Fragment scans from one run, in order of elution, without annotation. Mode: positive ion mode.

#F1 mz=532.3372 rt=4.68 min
103.0748|9999
117.0914|7817
147.1040|5375
133.0870|4780
177.1140|2610
89.0601|2414
191.1256|2331
530.2824|2087
104.0777|1752
161.1153|1444

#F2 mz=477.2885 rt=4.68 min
477.2845|9999
103.0779|1927
133.0895|1542
475.3032|1001
199.0882|778
172.1085|615
474.7957|602
175.1418|551
314.8685|541
202.1212|531

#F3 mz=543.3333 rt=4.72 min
540.3243|9999
147.1008|8909
540.8206|6796
177.1130|6745
541.3208|4707
246.1428|4273
103.0797|4174
117.0926|4174
161.1178|4127
541.3669|3811

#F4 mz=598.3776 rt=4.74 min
103.0753|9999
117.0900|9857
161.1149|2472
177.1129|2446
131.1100|2408
191.1240|2293
101.0590|2269
596.8211|2243
147.1029|2116
474.5649|1761

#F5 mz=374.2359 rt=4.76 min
374.2332|9999
160.9894|853
268.1451|646
211.9348|601
179.0046|550
325.8811|494
327.8817|489
372.1778|477
125.1011|399
354.2337|359

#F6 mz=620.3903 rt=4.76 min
103.0755|9999
87.0804|4106
393.9681|3010
147.1045|2988
227.7760|2817
461.8447|2710
520.7893|2666
618.0554|2666
131.0760|2517
471.7840|2495

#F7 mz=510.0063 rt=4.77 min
507.4964|9999
177.1124|3838
103.0755|2563
210.1124|2107
498.5039|1919
147.0990|1798
405.7310|1717
127.0648|1691
148.1158|1651
507.6513|1638

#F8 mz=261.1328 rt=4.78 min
261.1303|9999
173.9297|686
258.2555|586
200.9484|499
214.9621|299
259.1628|281

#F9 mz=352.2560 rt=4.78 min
352.2578|9999
184.0622|8754
129.0923|5019
305.8757|4855
322.3938|4689
214.9634|4357
115.0159|4316
113.0567|4274
279.0406|4233
206.0869|3984

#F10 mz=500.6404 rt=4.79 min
133.0878|9999
161.1183|4272
89.0564|4187
177.0388|4040
497.2832|3779
245.8676|3720
332.8479|3371
102.1007|3283
405.2079|3051
172.1034|3022

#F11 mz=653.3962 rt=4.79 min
653.3867|9999
323.2027|3977
103.0747|3864
650.8958|3523
233.0657|3266
311.8966|3210
177.1098|2783
249.1376|2727
442.8080|2671
422.7947|2529

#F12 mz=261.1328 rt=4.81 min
261.1329|9999
165.0941|1088
210.0633|811
242.1530|791
221.0911|692

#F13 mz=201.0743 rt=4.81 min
201.0742|9999
153.0657|2477
140.1198|1816
177.9731|1138
176.9770|862
141.9388|789

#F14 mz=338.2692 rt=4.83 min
338.2723|9999
155.1808|1236
284.8622|1236
327.9217|1224
330.8857|1114
239.1321|1028
321.1663|967
104.0771|930
318.9034|820
308.9200|796

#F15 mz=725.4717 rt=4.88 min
725.4650|9999
723.9651|437
147.1014|209
161.1152|166
103.0748|151
177.1166|138
723.4301|136
722.4968|131
191.1362|126
223.1559|99

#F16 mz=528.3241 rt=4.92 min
528.3182|9999
103.0763|3789
147.1046|1881
117.0923|1708
177.1121|1698
161.1196|1274
133.0883|1247
525.3157|1174
131.1048|854
525.8418|794

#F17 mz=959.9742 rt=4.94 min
959.9733|9999
731.4610|3286
851.2708|2396
957.9996|2273
294.9108|2127
821.6539|1817
463.2270|1756
863.1467|1736
787.3206|1632
884.2451|1632

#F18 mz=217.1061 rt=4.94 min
217.1043|9999
174.9723|1143
192.9846|840
211.9563|675

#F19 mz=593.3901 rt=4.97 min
593.3896|9999
196.0927|3989
147.0931|2798
131.1109|2746
322.8937|2668
384.1086|2617
366.8679|2539
591.0661|2539
155.0964|2512
590.3892|2486

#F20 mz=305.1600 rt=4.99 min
208.1109|9999
286.1304|9567
285.2815|8491
261.9197|8064
272.9358|7846
268.2599|7201
220.1816|7094
245.0796|7094
286.2765|6556
269.2531|5698

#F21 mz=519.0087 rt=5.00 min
498.4923|9999
507.4916|9779
340.9449|5146
150.0769|4782
302.9692|4672
385.8651|4421
355.8850|4130
392.8008|4094
133.0876|3515
480.4846|3405

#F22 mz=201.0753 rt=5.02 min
201.0748|9999
156.9136|1225
183.9844|825

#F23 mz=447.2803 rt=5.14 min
447.2744|9999
103.0759|1171
444.7688|1077
117.0920|936
147.1003|878
191.1299|815
213.1126|734
131.1022|614
444.2735|612
89.0590|543

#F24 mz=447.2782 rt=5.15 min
447.2746|9999
103.0760|2102
161.1198|1401
117.1124|1028
444.7685|903
205.1462|611
387.8629|597
283.1494|552
165.1095|516
255.0203|512

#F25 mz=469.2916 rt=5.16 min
469.2903|9999
103.0750|1261
117.0919|1113
147.1017|1113
466.7843|594
161.1182|516
418.5156|508
433.2380|473
173.0846|465
332.0449|431

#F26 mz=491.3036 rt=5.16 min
491.3018|9999
117.0896|1365
177.1111|1058
489.2892|967
488.7942|804
488.3016|723
103.0782|696
133.0848|691
417.2424|682
117.1148|678

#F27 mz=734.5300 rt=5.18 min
734.5255|9999
103.0729|1359
219.1565|796
253.1649|735
281.1568|606
651.2020|576
347.1670|491
689.0322|478
722.3305|469
161.1213|460

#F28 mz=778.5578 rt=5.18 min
778.5478|9999
147.1089|1609
430.4901|1484
705.2695|1407
103.0787|1399
693.3530|1235
485.7485|1216
177.1113|1159
229.0746|1053
437.1944|1044

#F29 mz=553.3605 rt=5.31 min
103.0761|9999
117.0918|8900
133.0863|4497
551.3132|3191
147.1000|3100
177.1120|2385
89.0611|1897
191.1314|1717
118.0955|1579
131.1078|1445

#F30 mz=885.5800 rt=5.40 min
885.5714|9999
882.6223|241
881.6161|236
147.1033|153
250.1031|108
696.6682|94
793.1012|93
883.6306|87
852.9404|85
826.7067|83

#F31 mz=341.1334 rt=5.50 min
341.1284|9999
339.2466|5537
331.9017|4423
305.1125|3828
240.2441|3159
191.1251|3049
331.3795|2973
168.9518|2602
270.1043|2416
322.1231|2416

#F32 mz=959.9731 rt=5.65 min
959.9729|9999
814.5702|3049
496.7738|3020
537.4263|2961
425.2024|2903
658.0090|2873
793.3050|2610
781.1609|2551
153.0530|2492
773.6699|2463

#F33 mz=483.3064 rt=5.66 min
483.3053|9999
481.2865|2384
481.3268|1975
131.1074|1887
133.0843|1771
103.0767|1341
147.1018|1240
479.2885|1131
389.2133|1035
480.2760|1028

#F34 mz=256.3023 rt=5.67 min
256.3005|9999
239.1442|384
173.1375|218
233.9258|218
240.1544|194
167.0925|189
93.0693|185
215.8114|146
240.2336|146
219.2137|139

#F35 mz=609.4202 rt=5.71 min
103.0754|9999
117.0921|8949
133.0870|3803
161.1189|3454
175.1352|3081
131.1049|2990
191.1263|2956
147.1026|1798
175.0970|1756
102.0641|1706

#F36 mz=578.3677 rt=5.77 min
578.3640|9999
308.2195|1413
575.8857|1400
117.0925|1373
103.0757|932
309.2245|633
161.1153|509
575.3749|344
177.1097|327
342.1976|311

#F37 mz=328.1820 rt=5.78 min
328.1787|9999
286.2407|2439
248.1244|2212
127.0716|1891
285.1883|1853
252.1639|1815
308.9052|1815
310.1742|1795
326.3064|1739
266.1745|1682

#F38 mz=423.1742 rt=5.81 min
423.1721|9999
405.1618|6327
406.1664|2246
369.1480|1666
421.3383|1584
351.1365|1120
387.1470|973
406.1992|878
388.1501|788
319.2754|759

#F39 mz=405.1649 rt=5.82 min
405.1604|9999
258.9969|2004
367.1552|1482
369.1406|1361
222.9705|1232
351.1221|1175
232.9395|982
296.1782|870
289.0137|862
277.0085|829

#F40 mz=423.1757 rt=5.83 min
423.1714|9999
421.3395|8139
405.1603|6630
406.1681|2279
363.3352|2171
351.1263|1936
387.1516|1850
318.2798|1405
369.1393|1070
388.1557|847

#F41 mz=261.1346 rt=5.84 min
261.1309|9999
203.9121|796
150.1428|729
230.1584|729
203.1276|654
237.1663|579
181.0207|496
220.9471|466
139.1127|323

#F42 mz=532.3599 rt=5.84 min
103.0761|9999
117.0929|8227
131.1074|6386
205.1451|4365
532.3637|3496
417.2445|3110
147.0997|3093
133.0888|2959
161.1146|2710
529.3558|2693

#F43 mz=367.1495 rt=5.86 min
287.1948|9999
367.1472|7851
305.2000|4790
280.1879|2866
231.1267|2534
261.1766|2307
243.1661|1993
242.1447|1941
277.1700|1888
241.1390|1661

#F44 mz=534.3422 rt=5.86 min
534.3386|9999
103.0757|2044
117.0906|2012
531.3884|1673
531.8586|1575
461.2698|1269
531.3326|1261
499.0013|1121
503.3340|1022
201.1337|1006

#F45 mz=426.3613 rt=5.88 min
426.3586|9999
307.2621|4602
308.2647|992
406.1621|434
95.0857|409
165.1337|328
405.1699|293
357.1501|279
409.1648|266
123.1198|247

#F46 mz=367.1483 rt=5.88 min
367.1475|9999
287.1911|7275
349.1343|3147
243.1645|3029
288.8910|1760
295.9101|1692
361.0970|1692
273.1799|1675
305.1948|1642
261.1762|1608

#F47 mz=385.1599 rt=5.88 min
367.1528|9999
385.1571|7406
287.1964|3430
349.1349|3076
305.1989|2593
261.1738|2461
369.1448|1557
368.1466|1400
296.2925|1361
195.1104|1308

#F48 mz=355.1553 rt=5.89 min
296.2943|9999
338.8882|4330
336.2039|3701
175.1406|3621
258.1666|3583
213.1114|3347
243.2164|2756
353.1933|2756
290.9489|2402
149.1412|2361

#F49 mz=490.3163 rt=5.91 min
490.3174|9999
117.0912|1870
175.1312|1468
343.2121|1378
488.3320|1167
85.0489|1122
446.2789|1122
329.0076|994
317.1461|976
188.1248|949

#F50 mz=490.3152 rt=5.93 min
490.3080|9999
172.1215|2358
223.1420|2095
274.0530|1739
197.1145|1476
220.9343|1449
85.0645|1383
117.0940|1383
473.3139|1369
212.0945|1357

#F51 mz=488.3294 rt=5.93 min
131.1084|9999
117.0924|9403
486.3240|7074
437.8360|6161
253.2115|5248
488.3366|5112
388.8708|4658
89.0612|4565
235.1588|4565
103.0736|4338

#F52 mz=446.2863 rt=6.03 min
446.2855|9999
444.3059|7563
289.1624|5302
428.8420|5000
85.0298|4956
179.1007|4694
263.0676|4348
384.4451|4130
444.3714|4087
389.3473|3999

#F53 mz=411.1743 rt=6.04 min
411.1740|9999
331.2201|4340
305.2036|2363
243.1615|2008
393.1595|1866
261.1797|1561
332.2153|1501
287.1948|1471
394.1617|1349
395.1969|1349

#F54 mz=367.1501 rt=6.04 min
365.1376|9999
367.1529|4194
211.9557|3056
365.0735|2915
227.0313|2558
279.8468|2558
290.8993|2512
245.0754|2417
296.8758|2394
232.0389|2346

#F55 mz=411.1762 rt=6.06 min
411.1745|9999
393.1611|2502
331.2184|1734
241.1486|1297
243.1651|1237
312.8987|985
394.1710|821
261.1757|799
103.0758|734
287.1931|728

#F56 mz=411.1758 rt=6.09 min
411.1722|9999
331.2184|8261
287.1877|4672
225.1512|4438
393.1596|3405
291.8257|3025
332.2166|2807
261.1774|2084
368.8679|1957
173.1305|1775

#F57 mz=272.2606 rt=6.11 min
270.3176|9999
258.9088|5798
233.0988|4736
211.2182|4251
141.1290|3478
234.9458|3478
242.9029|2851
252.9730|2803
255.1305|2803
256.2028|2320

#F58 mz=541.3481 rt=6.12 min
541.3478|9999
133.0858|2180
227.1991|1662
103.0777|1628
89.0615|1560
404.4933|1128
538.3519|1103
539.3411|1086
525.3185|967
188.1042|942

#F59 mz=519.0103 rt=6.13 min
516.4009|9999
517.3994|8565
507.5011|6471
498.4934|6328
103.0736|6129
227.2051|5401
517.3420|5062
117.0917|4721
498.9871|4428
89.0604|3699

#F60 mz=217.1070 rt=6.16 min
217.1055|9999
186.9431|1871

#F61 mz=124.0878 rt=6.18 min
124.0885|9999
124.0418|1174

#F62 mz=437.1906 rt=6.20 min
437.1875|9999
419.1800|6620
420.1783|2817
375.2379|1698
365.1443|1371
401.1734|1070
421.1836|1000
383.1634|776
279.0052|611
261.1726|545

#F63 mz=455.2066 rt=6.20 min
437.1898|9999
243.1631|3383
287.1901|3186
371.9830|2912
340.7036|2839
356.8177|2519
131.0021|2419
359.2217|2247
455.2045|2124
269.1777|2025

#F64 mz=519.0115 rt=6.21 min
227.2032|9999
498.4994|9738
516.8540|8781
177.1121|7642
507.5226|7337
517.3860|6202
267.1707|5110
309.2784|5067
516.5528|4715
254.1385|4671

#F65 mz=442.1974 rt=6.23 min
363.3109|9999
437.1923|3715
419.1760|3147
227.2080|2981
364.3164|2522
249.1190|2009
363.3475|1540
440.3695|1517
307.2596|1428
403.2054|1361

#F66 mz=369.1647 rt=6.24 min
369.1669|9999
190.9553|4187
208.9651|3459
351.1471|2127
154.9285|2076
136.9189|1765
358.8016|1747
254.0953|1661
349.1808|1557
333.2821|1454

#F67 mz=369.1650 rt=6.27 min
369.1667|9999
190.9542|3852
228.1783|2048
136.9239|2024
271.9179|1999
345.1991|1926
202.1065|1756
227.2000|1756
154.9303|1708
289.2086|1708

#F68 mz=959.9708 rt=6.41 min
959.9637|9999
896.7778|3845
958.4294|3371
738.6734|3076
914.4057|3076
316.0996|2959
690.7419|2810
819.9993|2602
787.5656|2456
958.2515|2456

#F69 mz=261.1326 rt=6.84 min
261.1303|9999
206.8835|569
208.9039|294

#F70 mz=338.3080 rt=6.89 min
338.3044|9999
315.1908|4731
297.1683|2844
231.0489|2475
254.8772|2084
298.1774|2084
317.1978|2035
279.1649|1838
333.1589|1789
336.7219|1617

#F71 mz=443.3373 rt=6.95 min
443.3414|9999
423.1928|2224
436.7390|1820
329.8870|1802
123.0064|1434
323.2563|1416
344.8808|1416
424.2556|1396
423.7644|1378
405.2191|1360

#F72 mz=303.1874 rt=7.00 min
303.1855|9999
285.1702|2329
286.1826|990
267.1645|610
239.1643|598
301.1704|511
223.1113|504
258.2234|206

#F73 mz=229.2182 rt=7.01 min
229.2158|9999

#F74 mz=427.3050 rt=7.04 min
427.2988|9999
424.9174|2524
425.2903|1902
151.0977|1379
349.1981|1224
89.0618|1157
418.8646|1146
425.3714|1135
381.2187|1045
85.1065|1012

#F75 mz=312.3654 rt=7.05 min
312.3638|9999
153.1320|499
237.8752|393
221.8723|380
283.1749|376
143.0673|372
213.1098|270
169.1943|245
294.8931|245

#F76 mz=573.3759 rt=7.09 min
255.2318|9999
256.2358|2654
570.3583|2046
571.3198|1507
103.0764|1432
570.8649|1338
177.1123|947
545.8391|713
338.2139|684
533.7939|678

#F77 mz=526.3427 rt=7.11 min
255.2302|9999
526.3427|5317
256.2329|1950
133.0841|1149
147.1036|627
177.1085|457
403.2393|454
377.2122|422
103.0761|401
509.9955|380

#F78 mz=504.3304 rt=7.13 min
255.2316|9999
504.3253|6503
256.2346|2002
177.1126|1268
133.0883|1084
501.8179|931
147.1020|752
501.3214|640
117.0903|604
103.0764|532

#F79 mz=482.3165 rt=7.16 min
255.2320|9999
482.3185|2328
103.0754|1421
89.0600|946
256.2348|926
147.1018|637
95.0882|627
133.0918|530
273.1061|419
298.1946|380

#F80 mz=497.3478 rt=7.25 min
283.1752|9999
497.3461|5854
494.3622|3147
284.1840|2231
495.3547|2053
177.1133|1548
229.8643|1273
495.2697|1263
240.1652|1210
166.0855|1189

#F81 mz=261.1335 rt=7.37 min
207.1309|9999
220.9035|4285
123.1181|2801
164.1194|2692
245.0930|2637
121.0981|1483

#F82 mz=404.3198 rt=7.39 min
404.3176|9999
259.0999|1379
171.1254|1200
140.0419|1089
361.2245|1020
269.0443|993
196.1363|938
387.8809|938
284.2627|911
337.2541|897

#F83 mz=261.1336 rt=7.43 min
261.1304|9999
178.1227|835
126.0444|658
126.0728|623
117.0669|481

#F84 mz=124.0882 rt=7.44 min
124.0866|9999
100.0314|1328

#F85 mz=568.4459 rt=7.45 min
255.2323|9999
568.4410|5361
256.2336|1571
438.3456|323
177.1139|317
312.3188|291
257.2386|277
350.8864|277
221.1129|262
564.2390|257

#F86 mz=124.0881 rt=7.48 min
124.0876|9999
83.0619|868

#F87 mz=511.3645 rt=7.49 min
511.3590|9999
368.1797|859
229.9126|851
369.1764|826
284.8182|752
443.8617|655
420.8327|646
227.9233|605
509.3425|581
179.1954|540

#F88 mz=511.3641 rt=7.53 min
511.3624|9999
509.3520|972
507.5056|767
433.9651|467
359.2324|409
422.9617|396
357.3062|384
295.2477|350
213.1077|346
489.9944|321

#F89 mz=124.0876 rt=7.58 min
124.0881|9999
107.0576|1882

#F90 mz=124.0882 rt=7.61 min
124.0871|9999
124.0350|1184
123.9622|749
124.1571|264

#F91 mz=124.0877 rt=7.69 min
124.0852|9999
123.0948|1033
123.0353|846
124.0148|551

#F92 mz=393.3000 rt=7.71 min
393.2984|9999
349.1991|491
171.0954|457
170.0265|447
171.0303|432
139.0692|355
228.0787|340
209.1863|301
205.0509|238
327.2465|233

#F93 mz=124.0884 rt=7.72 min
124.0868|9999
121.9537|352

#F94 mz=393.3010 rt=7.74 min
393.2968|9999
222.9139|1121
174.9953|908
227.0340|881
346.7951|814
373.3249|748
389.8143|681
200.0835|320

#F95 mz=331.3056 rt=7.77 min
331.3036|9999
313.2930|3591
314.2995|1929
293.8736|1774
295.9053|1507
263.0821|1463
322.0746|621
315.3026|377

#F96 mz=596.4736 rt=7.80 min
297.2800|9999
596.4677|2793
133.0888|2491
311.2957|1730
580.4490|1632
285.2196|1354
506.7148|1088
215.1413|1064
292.1222|1028
299.1611|1028

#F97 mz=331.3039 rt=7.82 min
331.3032|9999
149.0683|4399
329.1837|3017
248.1030|2944
270.8416|2837
313.3061|2328
176.9877|2291
313.2814|1964
167.1268|1817
289.8023|982

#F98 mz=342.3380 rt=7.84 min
342.3365|9999
186.0536|3034
195.1178|1950
327.7938|619
248.7615|557

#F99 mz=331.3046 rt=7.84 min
331.3003|9999
131.0905|2459
313.2899|2439
162.9106|2379
259.8954|2237
316.2942|1794
312.3009|1593
308.8655|1311
285.8135|1069
303.2753|1048

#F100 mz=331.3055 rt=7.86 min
331.3031|9999
313.2879|3779
102.0832|3169
123.1175|1527
308.8651|534

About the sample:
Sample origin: Homo sapiens
Mass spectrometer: maXis
Sample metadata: clinical group: healthy; material: facial skin swab; extract: ethanol-water 1:1; method: C18 reverse phase, ESI positive, maXis
Dataset: Shiseido skin samples
Keywords: skin, beauty products
Repository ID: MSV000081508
